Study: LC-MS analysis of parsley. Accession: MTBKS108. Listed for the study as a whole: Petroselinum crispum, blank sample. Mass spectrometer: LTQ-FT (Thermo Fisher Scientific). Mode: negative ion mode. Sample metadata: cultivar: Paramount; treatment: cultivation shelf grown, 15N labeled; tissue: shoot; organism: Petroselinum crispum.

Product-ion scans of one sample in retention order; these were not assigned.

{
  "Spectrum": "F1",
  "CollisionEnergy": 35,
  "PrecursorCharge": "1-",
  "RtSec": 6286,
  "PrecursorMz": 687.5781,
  "mz": [325.2560,355.0631,492.3223,611.5964,641.7761,643.3568,646.0674,651.1923,669.3495,684.8463],
  "rel_int": [20,22,22,24,1000,60,22,34,57,27]
}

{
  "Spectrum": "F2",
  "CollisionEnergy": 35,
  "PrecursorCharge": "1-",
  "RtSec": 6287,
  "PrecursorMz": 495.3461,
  "mz": [256.1550,431.0261,433.3487,434.1031,437.2795,449.5258,450.9447,451.7553,477.5384,478.4271,479.3328,480.2154,492.0511,495.3450],
  "rel_int": [47,1000,197,55,97,101,75,40,607,149,210,96,37,36]
}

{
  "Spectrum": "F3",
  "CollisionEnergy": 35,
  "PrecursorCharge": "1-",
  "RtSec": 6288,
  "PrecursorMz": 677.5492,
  "mz": [279.1248,309.3680,395.2393,557.3162,573.6723,595.7227,613.0482,615.6741,617.6239,631.1727,631.8693,633.5222,641.5582,659.3536],
  "rel_int": [125,122,138,157,123,120,233,1000,302,267,198,380,323,593]
}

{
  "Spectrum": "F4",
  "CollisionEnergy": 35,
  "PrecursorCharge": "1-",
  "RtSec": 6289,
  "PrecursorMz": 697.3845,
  "mz": [284.2150,299.1201,301.1542,311.1602,313.1176,327.1439,333.2238,345.1271,355.1434,387.2177,621.5386,637.4367,665.4611,679.5975],
  "rel_int": [87,344,118,212,286,102,148,87,161,495,155,271,1000,304]
}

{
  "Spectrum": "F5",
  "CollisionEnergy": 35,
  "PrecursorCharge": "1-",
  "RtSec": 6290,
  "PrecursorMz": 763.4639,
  "mz": [249.2353,381.7912,477.3259,485.1317,509.4597,647.7316,691.7416,701.5142,709.5377,717.1727,719.0798,745.0795,745.9697,760.7664],
  "rel_int": [1000,27,31,214,49,29,30,28,65,476,29,56,102,26]
}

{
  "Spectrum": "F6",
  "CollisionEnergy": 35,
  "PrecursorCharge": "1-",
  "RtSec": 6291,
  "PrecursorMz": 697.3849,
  "mz": [273.1199,283.1225,299.2011,311.2504,313.1580,327.1706,333.0751,345.2104,355.2144,387.2570,621.4923,637.3543,665.4426,679.7225],
  "rel_int": [93,93,395,227,318,135,121,86,105,400,124,241,1000,128]
}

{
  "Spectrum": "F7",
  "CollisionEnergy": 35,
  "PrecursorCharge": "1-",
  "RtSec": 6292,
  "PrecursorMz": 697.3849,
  "mz": [271.1949,299.1443,311.1582,313.2053,314.1784,327.0603,333.2018,355.1831,387.0876,649.4010,666.4648,667.5683,683.6202,684.7397],
  "rel_int": [92,310,234,298,99,187,221,199,1000,154,358,620,139,107]
}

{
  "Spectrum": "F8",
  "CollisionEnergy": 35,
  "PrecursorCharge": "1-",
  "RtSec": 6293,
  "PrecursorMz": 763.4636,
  "mz": [249.2116,467.1923,485.1609,709.5612,716.5550,717.1799,718.4783,745.8417],
  "rel_int": [1000,22,264,26,43,479,32,38]
}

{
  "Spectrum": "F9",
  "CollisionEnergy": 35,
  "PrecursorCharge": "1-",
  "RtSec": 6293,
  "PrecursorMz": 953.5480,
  "mz": [625.5635,647.2897,653.4316,697.7187,870.5198,893.9305,899.6860,907.3378,908.7181,909.6036,916.4471,934.4964,935.5705,937.8831],
  "rel_int": [154,188,164,286,150,212,184,1000,289,221,206,372,254,275]
}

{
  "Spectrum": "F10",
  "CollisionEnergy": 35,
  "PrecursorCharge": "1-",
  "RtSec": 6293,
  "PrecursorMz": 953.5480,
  "mz": [344.3461,399.2573,699.4861,701.2800,796.3665,813.7703,824.1116,829.3464,894.9741,900.4312,907.3586,908.3917,918.2789,937.8479],
  "rel_int": [196,242,481,315,655,232,250,354,215,187,408,1000,687,341]
}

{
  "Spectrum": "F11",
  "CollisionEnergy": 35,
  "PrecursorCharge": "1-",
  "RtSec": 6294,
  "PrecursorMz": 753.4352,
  "mz": [249.1540,421.3828,608.7693,669.3723,685.6061,690.4261,695.6068,699.5546,709.0982,715.5352,716.4890,717.4465,734.6682,735.5164],
  "rel_int": [833,272,372,586,297,405,344,1000,502,328,618,447,532,875]
}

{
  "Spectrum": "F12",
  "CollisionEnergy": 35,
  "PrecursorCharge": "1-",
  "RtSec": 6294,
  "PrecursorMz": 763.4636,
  "mz": [249.1729,250.2408,485.1913,486.1580,509.4317,701.6089,705.5093,710.5696,717.2209,718.1929,727.7224,728.6230,745.8640,746.5600],
  "rel_int": [1000,580,198,135,27,30,22,38,173,559,29,34,108,31]
}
